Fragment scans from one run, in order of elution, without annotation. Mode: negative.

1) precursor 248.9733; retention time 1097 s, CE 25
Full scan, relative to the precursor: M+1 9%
112.9843 3
248.9732 100

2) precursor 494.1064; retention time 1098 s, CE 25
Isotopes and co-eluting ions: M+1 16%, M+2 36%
175.9552 9
218.2783 10
220.8529 16
222.8502 37
456.1315 72
458.1297 100
494.1082 52

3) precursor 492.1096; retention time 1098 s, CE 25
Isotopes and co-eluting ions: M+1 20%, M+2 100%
102.0052 5
217.8662 6
220.8525 31
221.1450 5
268.2037 5
309.1656 6
456.1318 100
492.1088 43

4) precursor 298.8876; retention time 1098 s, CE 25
75.0879 11
94.9237 100
102.9551 33
104.9523 31
270.9928 12

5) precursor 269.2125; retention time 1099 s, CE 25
92.9260 23
94.9230 20
98.9657 6
107.0489 9
108.9006 6
152.8832 9
239.0966 6
269.2126 100

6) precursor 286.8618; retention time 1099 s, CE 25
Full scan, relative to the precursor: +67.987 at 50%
92.9266 100
147.1471 9
179.8299 8

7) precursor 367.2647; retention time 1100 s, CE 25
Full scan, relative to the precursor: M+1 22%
94.9232 30
108.9371 9
158.0056 9
367.2643 100

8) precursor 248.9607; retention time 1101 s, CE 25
112.9843 100

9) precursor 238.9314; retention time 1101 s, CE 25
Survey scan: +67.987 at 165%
102.9555 100
112.9844 7
181.0533 5
195.1389 9

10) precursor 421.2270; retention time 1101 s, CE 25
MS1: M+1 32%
80.9638 100
97.4789 21
151.9488 10
167.7888 10
421.2273 56

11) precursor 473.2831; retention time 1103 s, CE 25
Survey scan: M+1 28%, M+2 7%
88.6404 4
91.7858 3
97.4755 8
97.4813 8
117.4792 4
120.9718 4
140.5002 4
170.9809 4
252.6394 4
473.2818 100

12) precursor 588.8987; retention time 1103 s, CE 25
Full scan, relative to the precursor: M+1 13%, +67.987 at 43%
86.3325 58
90.5157 62
97.4782 81
112.9842 100
180.9726 69
547.3384 66

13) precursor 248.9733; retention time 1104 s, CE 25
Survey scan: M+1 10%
112.9844 2
248.9732 100

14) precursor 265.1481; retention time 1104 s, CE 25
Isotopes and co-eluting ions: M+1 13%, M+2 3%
96.9583 6
97.4807 4
120.6929 3
236.7118 2
265.1480 100

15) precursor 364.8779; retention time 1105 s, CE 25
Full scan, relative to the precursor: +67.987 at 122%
81.0960 18
92.9265 100
100.0901 19
102.9550 70
113.9486 18
203.8289 21
228.9017 40
242.9094 21
248.1545 21
296.3675 18

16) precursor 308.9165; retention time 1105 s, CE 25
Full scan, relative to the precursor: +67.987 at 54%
85.8719 10
104.9526 100
112.9845 16
164.0850 11
220.8527 28

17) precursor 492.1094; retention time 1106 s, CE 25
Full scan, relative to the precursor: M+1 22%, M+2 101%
202.8429 9
220.8530 20
233.0024 6
456.1324 100
492.1094 35

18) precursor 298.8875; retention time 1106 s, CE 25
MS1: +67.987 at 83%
94.9237 100
102.9550 23
104.9521 31
290.1488 11

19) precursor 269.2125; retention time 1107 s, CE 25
92.9260 30
94.9230 17
100.9405 8
107.0490 9
129.8652 8
269.2127 100

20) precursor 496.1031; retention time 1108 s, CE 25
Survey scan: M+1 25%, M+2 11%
130.1171 21
274.0944 18
458.1265 100
460.1271 63
496.1052 69

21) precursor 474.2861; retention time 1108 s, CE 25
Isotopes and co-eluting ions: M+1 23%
85.2134 17
97.4767 25
98.9343 15
209.9023 15
474.2844 100

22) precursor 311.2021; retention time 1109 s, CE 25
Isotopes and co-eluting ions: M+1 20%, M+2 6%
89.0064 3
129.9617 3
149.0961 18
156.0289 3
174.9560 6
212.2259 3
311.1997 100

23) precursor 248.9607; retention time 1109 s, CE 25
112.9844 100

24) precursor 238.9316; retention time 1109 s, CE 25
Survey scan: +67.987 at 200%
85.2636 4
101.8177 4
102.9556 100
112.9843 8
128.7237 5
142.6658 4
195.1389 13

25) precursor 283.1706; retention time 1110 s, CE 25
109.9936 20
163.1119 34
226.1115 19
283.1671 100

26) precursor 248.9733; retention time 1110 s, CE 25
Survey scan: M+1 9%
112.9844 2
248.9732 100

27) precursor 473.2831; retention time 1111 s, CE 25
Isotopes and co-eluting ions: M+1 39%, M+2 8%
180.9750 4
187.0155 5
467.2092 5
473.2824 100

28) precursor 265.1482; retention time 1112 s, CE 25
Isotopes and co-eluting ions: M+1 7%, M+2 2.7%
81.3785 2
83.5825 2
96.9583 6
97.4792 7
120.7077 2
178.1974 2
187.2712 2
265.1478 100

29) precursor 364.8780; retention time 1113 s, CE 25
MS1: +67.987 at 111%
92.9258 100
95.1091 21
102.9553 61
139.1378 23
147.0812 25
149.1577 21
218.1039 27
228.9019 37

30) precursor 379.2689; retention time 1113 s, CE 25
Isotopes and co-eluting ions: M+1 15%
97.4799 100
109.2743 30
149.4815 28
162.0764 31
174.9558 63
255.8818 28

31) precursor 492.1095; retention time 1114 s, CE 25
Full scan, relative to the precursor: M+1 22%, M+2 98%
102.0913 5
184.1732 4
220.8532 23
317.3464 5
456.1326 100
492.1093 36

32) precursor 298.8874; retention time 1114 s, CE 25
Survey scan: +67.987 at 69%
92.9261 11
94.9238 100
102.9550 26
104.9522 33
295.9657 11

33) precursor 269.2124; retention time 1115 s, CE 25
92.9261 25
94.9230 20
107.0483 7
152.8828 14
182.1668 6
210.9945 6
224.0913 7
269.2122 100

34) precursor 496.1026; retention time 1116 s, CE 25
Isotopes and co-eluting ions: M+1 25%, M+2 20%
76.8975 27
222.8501 40
458.1301 100
460.1280 76
496.1058 85

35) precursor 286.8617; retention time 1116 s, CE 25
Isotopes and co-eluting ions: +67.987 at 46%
83.1169 7
92.9267 100
102.9551 12

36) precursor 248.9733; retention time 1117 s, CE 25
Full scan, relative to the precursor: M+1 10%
112.9844 2
248.9732 100

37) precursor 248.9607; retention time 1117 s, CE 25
112.9844 100

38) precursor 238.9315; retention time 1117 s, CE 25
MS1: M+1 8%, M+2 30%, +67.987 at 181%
102.9555 100
112.9842 13
135.0852 4
195.1394 10

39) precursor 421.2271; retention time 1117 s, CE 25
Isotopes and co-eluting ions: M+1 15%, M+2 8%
80.9638 100
92.7018 15
97.4776 22
141.5891 13
401.4811 18
421.2266 62

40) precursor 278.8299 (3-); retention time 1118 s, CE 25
78.8978 18
83.5019 15
88.6019 16
92.9267 100
94.9230 70
97.4778 36
98.7439 15
102.2141 17
126.3635 16
152.8835 16
177.6233 22
196.0922 19
210.8418 30
256.4218 16
298.3308 24
612.6747 19
645.0339 16

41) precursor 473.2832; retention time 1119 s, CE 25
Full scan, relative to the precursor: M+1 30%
91.5649 5
97.4781 10
116.4213 5
121.5262 5
226.4989 5
473.2811 100

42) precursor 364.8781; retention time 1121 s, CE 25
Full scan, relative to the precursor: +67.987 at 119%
75.8828 16
92.9266 100
102.9550 60
114.9845 19
178.9112 19
228.9035 32

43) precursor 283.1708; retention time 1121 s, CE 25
79.9216 21
163.1114 26
243.9412 17
272.0012 18
283.1680 100

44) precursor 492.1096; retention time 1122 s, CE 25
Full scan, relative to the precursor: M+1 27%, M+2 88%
81.9004 5
202.8435 6
220.8524 27
456.1326 100
492.1081 43

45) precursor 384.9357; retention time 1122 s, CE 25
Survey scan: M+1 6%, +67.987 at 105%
97.4129 6
97.4780 18
98.4532 6
112.9843 100
128.3289 6
135.9901 6
180.9715 7

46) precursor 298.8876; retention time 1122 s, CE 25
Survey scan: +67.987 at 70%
94.9238 100
102.9552 28
103.0349 10
104.9522 24
191.2044 11
235.8192 11

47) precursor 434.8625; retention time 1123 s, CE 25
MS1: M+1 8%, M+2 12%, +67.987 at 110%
94.9237 100
97.4800 82
157.0883 47

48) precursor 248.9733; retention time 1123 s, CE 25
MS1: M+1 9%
112.9844 2
248.9732 100

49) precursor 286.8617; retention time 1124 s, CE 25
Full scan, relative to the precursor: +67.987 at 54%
83.7746 7
92.9267 100
96.7011 7
97.4775 11
100.3235 7
102.9552 14
150.8864 10
218.7330 8

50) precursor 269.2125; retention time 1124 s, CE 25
92.9260 33
94.9231 28
102.9299 8
107.0489 12
152.8826 13
242.1942 8
269.2124 100

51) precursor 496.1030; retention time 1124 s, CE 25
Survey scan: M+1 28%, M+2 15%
104.9000 16
126.9110 15
417.1150 16
458.1290 100
460.1273 34
496.1029 35

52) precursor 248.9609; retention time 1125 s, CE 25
112.9844 100

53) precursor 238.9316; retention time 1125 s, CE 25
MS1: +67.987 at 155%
96.9151 4
102.9555 100
112.9842 8
195.1388 11

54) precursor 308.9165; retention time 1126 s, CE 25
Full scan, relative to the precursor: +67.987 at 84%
104.9525 100
112.9842 13
125.0796 11
220.8528 17
262.8914 10

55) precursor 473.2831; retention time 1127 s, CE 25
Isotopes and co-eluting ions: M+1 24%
129.8486 5
218.9683 4
266.7276 4
311.8797 5
316.3874 5
370.0464 6
473.2821 100

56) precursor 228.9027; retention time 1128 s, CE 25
92.9266 100
100.8700 8
102.9555 49
119.9104 9
211.1336 22

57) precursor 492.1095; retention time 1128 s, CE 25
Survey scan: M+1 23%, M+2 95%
76.8995 5
220.8529 25
383.1038 7
456.1328 100
492.1088 37

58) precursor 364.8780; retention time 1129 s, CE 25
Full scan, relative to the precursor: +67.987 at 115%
87.0731 18
92.9265 100
102.9551 79
131.1099 20
247.2259 20
275.0133 19

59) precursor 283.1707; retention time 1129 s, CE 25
107.0491 100
141.1395 49
163.1128 50
193.2490 46
272.1930 46

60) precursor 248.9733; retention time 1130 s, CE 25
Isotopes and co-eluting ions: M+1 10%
112.9843 2
248.9731 100

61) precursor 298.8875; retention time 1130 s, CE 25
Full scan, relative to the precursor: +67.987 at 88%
94.9238 100
102.9550 17
104.9521 25
108.9078 9
151.0287 8

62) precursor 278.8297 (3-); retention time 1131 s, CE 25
79.2243 19
92.6076 23
92.9259 77
94.9237 100
97.4809 25
107.1431 24
152.8825 32
210.8424 42
257.2391 21

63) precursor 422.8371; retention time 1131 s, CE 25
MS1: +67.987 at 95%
92.9261 100
196.1007 33
219.0668 39
230.2210 35
323.7646 34

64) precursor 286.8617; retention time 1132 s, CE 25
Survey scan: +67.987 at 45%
92.9266 100
102.9549 9
105.9761 8

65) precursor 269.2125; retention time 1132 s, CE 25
79.9271 6
92.9261 29
94.9231 28
150.8852 8
152.8830 16
207.1727 9
269.2119 100

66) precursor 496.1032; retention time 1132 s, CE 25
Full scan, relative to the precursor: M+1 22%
144.1301 17
189.8276 17
314.9649 20
458.1304 100
460.1286 57
496.1049 51

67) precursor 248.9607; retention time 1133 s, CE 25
112.9843 100

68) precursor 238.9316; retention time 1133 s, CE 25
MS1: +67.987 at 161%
102.9555 100
112.9838 11
195.1391 8

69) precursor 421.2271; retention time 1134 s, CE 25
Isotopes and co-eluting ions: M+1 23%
78.0752 15
80.9630 100
84.8065 16
97.4761 23
97.4813 28
191.5720 19
279.6394 17
421.2268 56

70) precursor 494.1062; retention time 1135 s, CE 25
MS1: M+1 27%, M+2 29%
162.9483 9
220.8528 18
222.8507 22
456.1330 39
458.1295 100
494.1042 54

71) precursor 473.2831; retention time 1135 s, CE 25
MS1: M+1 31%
113.8563 4
252.1608 4
274.9350 5
307.1849 5
423.7126 5
473.2822 100

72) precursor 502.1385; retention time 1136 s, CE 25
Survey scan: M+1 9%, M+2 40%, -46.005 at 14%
97.4779 27
127.7353 18
133.6572 20
210.4584 20
220.8531 37
267.6888 18
319.9866 20
456.1304 100

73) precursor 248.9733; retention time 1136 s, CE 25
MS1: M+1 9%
112.9844 2
248.9732 100

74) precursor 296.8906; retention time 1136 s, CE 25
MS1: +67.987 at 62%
92.9266 100
102.9555 51
205.7826 5

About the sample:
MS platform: Thermo Q Exactive Orbitrap
Sample: run type: pooled QC; method: negative ion mode; chromatography: Reversed phase; ACQUITY UPLC CSH C18 (150 x 2.1mm,1.7um); material: Renal cancer cells (RCC4); sample source: Renal cancer cells (RCC4) Factor Value[Ion
Title: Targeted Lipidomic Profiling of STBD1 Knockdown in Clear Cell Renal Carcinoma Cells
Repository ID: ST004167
